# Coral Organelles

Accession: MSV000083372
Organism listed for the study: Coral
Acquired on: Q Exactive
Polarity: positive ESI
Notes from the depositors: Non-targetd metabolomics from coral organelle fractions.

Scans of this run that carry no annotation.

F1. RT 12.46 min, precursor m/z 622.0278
125.9916[1], 245.9361[1], 269.9364[1], 287.9465[1], 289.9428[1], 290.9278[1]
291.9385[1], 292.9221[1], 311.9418[1], 329.9605[1], 331.9537[2], 333.9483[1]
351.9629[1], 352.9448[1], 353.9594[1], 373.9628[1], 391.9758[1], 393.9718[5]
395.9671[1], 411.9833[1], 413.9768[3], 415.9725[3], 416.9614[1], 455.9878[4]
457.9831[1], 475.9952[4], 477.9892[7], 478.9907[1], 540.0075[17], 541.0125[2]
558.0196[6], 559.0204[1], 622.0305[100]

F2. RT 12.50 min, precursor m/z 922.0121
133.0549[4], 143.0874[4], 158.9718[4], 318.1816[3], 397.1438[4], 438.9088[3]
495.7378[3], 496.8117[7], 559.2128[3], 606.8577[5], 622.0338[17], 639.7308[4]
674.2877[5], 694.4576[3], 705.9861[4], 723.2048[4], 750.6267[4], 760.4561[5]
789.9787[3], 817.2372[4], 919.8665[4], 922.0192[100]

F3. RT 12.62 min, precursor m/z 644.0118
158.9261[6], 167.9492[6], 174.9030[6], 176.9928[5], 214.9125[6], 215.1052[9]
232.9264[10], 248.9087[12], 266.9083[9], 275.1341[5], 282.8824[9], 285.0218[6]
305.8913[6], 307.9294[5], 309.9391[5], 347.1833[7], 377.2533[6], 391.7570[5]
401.4040[5], 401.7929[5], 502.1877[5], 519.6697[6], 568.6480[8], 581.9959[5]
584.0172[5], 601.9344[7], 602.0270[10], 622.0295[7], 636.5156[7], 644.0084[100]

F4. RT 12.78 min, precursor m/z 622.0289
125.9918[1], 245.9372[1], 269.9375[1], 287.9455[1], 289.9435[1], 290.9276[1]
291.9377[1], 309.9479[1], 311.9475[1], 329.9540[1], 331.9545[2], 333.9486[1]
351.9586[1], 353.9566[1], 371.9717[1], 373.9652[1], 393.9699[4], 413.9742[2]
415.9710[3], 416.9556[1], 455.9869[4], 457.9809[1], 475.9921[4], 477.9887[7]
478.9918[1], 540.0057[16], 541.0084[2], 558.0162[5], 559.0168[1], 622.0292[100]

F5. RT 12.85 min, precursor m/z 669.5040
123.0093[2], 188.9733[2], 202.8768[2], 304.9532[2], 320.0920[3], 339.7722[2]
352.9936[2], 356.8389[2], 386.9853[2], 393.9757[2], 413.9784[3], 415.9793[5]
428.8980[2], 455.9892[2], 476.0042[2], 477.1765[2], 477.9789[3], 480.0032[2]
517.2655[2], 520.0027[2], 521.9881[2], 540.0087[17], 541.0112[3], 557.6006[2]
558.0281[5], 582.0258[2], 600.1892[2], 602.0207[10], 603.0369[3], 621.9167[2]
622.0282[100], 623.0264[17], 624.0273[3], 625.0298[2], 638.9486[2], 648.9536[3]

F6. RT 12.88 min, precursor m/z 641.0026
166.9950[16], 195.1223[15], 218.0018[18], 266.8989[26], 494.1638[15], 506.7138[15]
529.1531[17], 532.7181[19], 540.0056[15], 596.7325[14], 602.0230[100], 619.9697[17]
622.0372[40], 637.9805[18], 638.9891[15]

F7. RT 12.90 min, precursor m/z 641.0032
334.8825[10], 374.0333[10], 463.7218[16], 466.6912[10], 481.2864[10], 481.6885[11]
541.0739[11], 581.9794[10], 582.0256[14], 602.0224[100], 604.0090[11], 622.0111[14]
622.0667[15]

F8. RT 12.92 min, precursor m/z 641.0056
125.9885[9], 446.6922[9], 459.7435[9], 602.0248[100], 603.0203[13], 624.7564[9]
631.0463[12], 641.0045[25]

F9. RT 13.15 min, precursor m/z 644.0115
268.9214[6], 269.9952[6], 343.7806[6], 352.9365[7], 392.0988[5], 393.8636[6]
414.9762[5], 455.9951[9], 457.9801[7], 521.9803[9], 538.0081[8], 599.9605[5]
602.0258[71], 603.0195[10], 617.9959[7], 637.9742[7], 639.9668[13], 644.0073[100]

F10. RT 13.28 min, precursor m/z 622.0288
125.9921[1], 247.9321[1], 269.9357[1], 287.9475[1], 289.9426[1], 290.9234[1]
291.9382[1], 309.9515[1], 311.9448[1], 329.9583[1], 331.9526[2], 333.9472[1]
351.9593[2], 352.9442[1], 353.9550[1], 373.9610[1], 391.9752[1], 393.9698[4]
395.9638[1], 413.9760[3], 415.9728[2], 455.9871[3], 457.9823[1], 475.9930[4]
477.9888[7], 478.9827[1], 540.0052[17], 541.0064[2], 558.0162[6], 559.0203[1]
622.0286[100]

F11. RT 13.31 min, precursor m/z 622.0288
125.9923[1], 204.9750[1], 269.9379[1], 274.9313[1], 287.9453[1], 289.9439[1]
290.9273[1], 291.9393[1], 311.9462[1], 331.9510[2], 333.9508[1], 349.9623[1]
351.9603[2], 353.9538[1], 373.9632[1], 393.9697[4], 395.9673[1], 411.9816[1]
413.9759[2], 415.9717[2], 455.9860[3], 457.9819[1], 475.9921[4], 477.9891[6]
478.9872[1], 540.0051[16], 541.0071[2], 558.0161[6], 559.0192[1], 622.0293[100]

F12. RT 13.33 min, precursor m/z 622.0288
125.9914[1], 204.9732[1], 267.9406[1], 269.9361[1], 274.9326[1], 287.9458[1]
289.9417[1], 290.9279[1], 291.9386[1], 311.9445[1], 329.9596[1], 331.9520[2]
333.9511[1], 349.9644[1], 351.9592[1], 352.9404[1], 353.9543[1], 373.9644[1]
391.9734[1], 393.9699[4], 395.9668[1], 413.9766[2], 415.9716[3], 416.9569[1]
455.9867[4], 457.9813[1], 475.9937[4], 477.9891[7], 478.9914[1], 540.0058[16]
541.0072[2], 558.0160[5], 559.0200[1], 622.0292[100]

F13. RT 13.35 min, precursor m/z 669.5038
285.9551[3], 288.9317[4], 313.0190[4], 331.9581[4], 352.9016[3], 372.0156[3]
413.9862[4], 477.9897[5], 480.0020[4], 520.0118[4], 539.9985[8], 541.0207[6]
563.7656[3], 602.0255[16], 621.8516[3], 622.0316[100], 622.8943[4], 623.0271[12]
624.0295[4]

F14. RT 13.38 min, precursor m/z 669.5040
381.0876[3], 536.1589[4], 540.0034[7], 582.0203[3], 601.6251[3], 602.0113[15]
603.0178[3], 620.4941[4], 621.9536[5], 622.0273[100], 623.0328[10], 624.0217[6]
630.9731[4], 631.0294[4], 641.0048[7], 648.9947[6], 649.0353[4], 658.0144[3]

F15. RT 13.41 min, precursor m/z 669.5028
167.0511[2], 318.9344[2], 476.1512[2], 522.0047[3], 540.0093[7], 582.0111[4]
602.0279[14], 621.9047[3], 622.0299[100], 623.0355[10], 624.0353[10], 635.9431[2]
638.9824[3]

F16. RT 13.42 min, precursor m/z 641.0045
270.1900[7], 284.9264[7], 316.0009[6], 331.9544[7], 365.9079[6], 436.9822[6]
476.9900[7], 477.9809[7], 482.9471[8], 517.9528[6], 518.0107[8], 524.8729[7]
536.6006[6], 538.6594[7], 541.0224[8], 582.0221[9], 602.0239[100], 603.0256[9]
603.0548[9], 604.0308[7], 622.0526[11]

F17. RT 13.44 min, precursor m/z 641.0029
125.9876[6], 332.9556[6], 351.9505[6], 388.9710[7], 393.9668[6], 396.9385[6]
455.9635[8], 477.9857[6], 508.9292[5], 518.0056[9], 521.0074[7], 540.0056[17]
570.4791[5], 582.0193[15], 601.9686[10], 602.0238[100], 602.1016[5], 603.0220[14]
637.9774[7]

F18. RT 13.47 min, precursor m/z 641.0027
157.0032[5], 227.9044[6], 240.9526[5], 330.9568[4], 394.8708[4], 418.0664[5]
455.8073[6], 460.9974[4], 517.9952[5], 537.9971[6], 540.0114[7], 582.0090[7]
599.9559[4], 600.9437[4], 601.9242[5], 602.0247[100], 602.9678[7], 603.0213[19]

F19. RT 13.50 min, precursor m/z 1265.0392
173.0657[5], 322.0049[5], 473.9102[5], 615.5856[5], 622.0417[14], 644.0092[100]
645.0131[17], 819.1491[5]

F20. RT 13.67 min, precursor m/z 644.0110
99.9947[7], 104.9958[6], 183.9380[5], 386.9052[7], 411.9852[6], 435.9804[11]
436.0376[6], 452.9745[6], 455.9843[12], 477.9822[6], 517.9962[13], 540.0076[7]
542.0213[5], 561.9803[5], 582.0220[14], 582.9912[5], 602.0214[100], 602.0825[6]
603.0170[14], 604.0429[7], 619.9522[6], 637.9753[8], 639.9565[6], 644.0151[66]

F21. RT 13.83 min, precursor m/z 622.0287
125.9925[1], 269.9349[1], 274.9330[1], 287.9471[1], 289.9433[1], 290.9279[1]
291.9369[1], 329.9562[1], 331.9517[2], 333.9494[1], 351.9588[1], 352.9459[1]
353.9522[1], 373.9652[1], 393.9697[4], 395.9670[1], 413.9756[2], 415.9696[3]
455.9868[3], 457.9821[1], 475.9915[4], 477.9883[6], 478.9884[1], 540.0054[15]
541.0093[2], 558.0155[5], 559.0165[1], 622.0285[100]

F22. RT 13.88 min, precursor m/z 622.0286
204.9744[1], 267.9391[1], 269.9350[1], 274.9323[1], 287.9452[1], 289.9414[1]
290.9272[1], 291.9365[1], 292.9224[1], 309.9485[1], 311.9458[1], 329.9580[1]
331.9529[2], 333.9493[1], 351.9594[2], 353.9566[1], 373.9635[1], 391.9745[1]
393.9696[4], 395.9633[1], 413.9769[2], 415.9723[3], 455.9870[3], 457.9821[1]
475.9931[4], 476.9992[1], 477.9889[7], 478.9878[1], 540.0060[15], 541.0090[2]
558.0175[6], 559.0173[1], 622.0289[100]

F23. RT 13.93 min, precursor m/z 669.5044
227.9270[4], 333.1554[4], 525.8043[6], 540.0051[11], 602.0255[18], 620.4865[6]
622.0278[100], 622.9865[4], 623.0285[21], 624.0296[8], 655.9774[4]

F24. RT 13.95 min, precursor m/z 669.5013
183.9484[5], 288.9357[7], 298.9381[7], 377.9778[5], 401.0503[6], 412.9485[5]
475.9932[5], 477.9883[6], 519.9361[5], 539.9936[9], 558.0307[7], 602.0295[18]
622.0294[100], 623.0334[21], 624.0278[10], 649.4744[4]

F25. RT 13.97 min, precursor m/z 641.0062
328.9913[5], 414.8854[6], 538.0074[5], 582.0370[8], 602.0227[100], 603.0233[24]
622.0359[5], 624.0054[5], 637.9670[6], 640.9987[12]

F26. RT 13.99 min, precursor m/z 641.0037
120.0009[4], 188.9697[4], 233.2366[4], 359.1553[5], 393.9742[8], 395.9631[4]
518.0121[6], 540.0117[8], 542.0051[4], 582.0118[14], 583.0275[4], 602.0233[100]
603.0053[9], 603.0487[19], 603.8980[4], 641.0057[11]

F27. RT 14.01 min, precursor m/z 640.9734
287.2283[5], 288.9180[3], 334.9140[4], 539.9905[4], 561.9948[5], 581.9857[7]
601.8798[5], 601.9929[100], 603.0051[19], 618.9293[5], 622.0084[3]
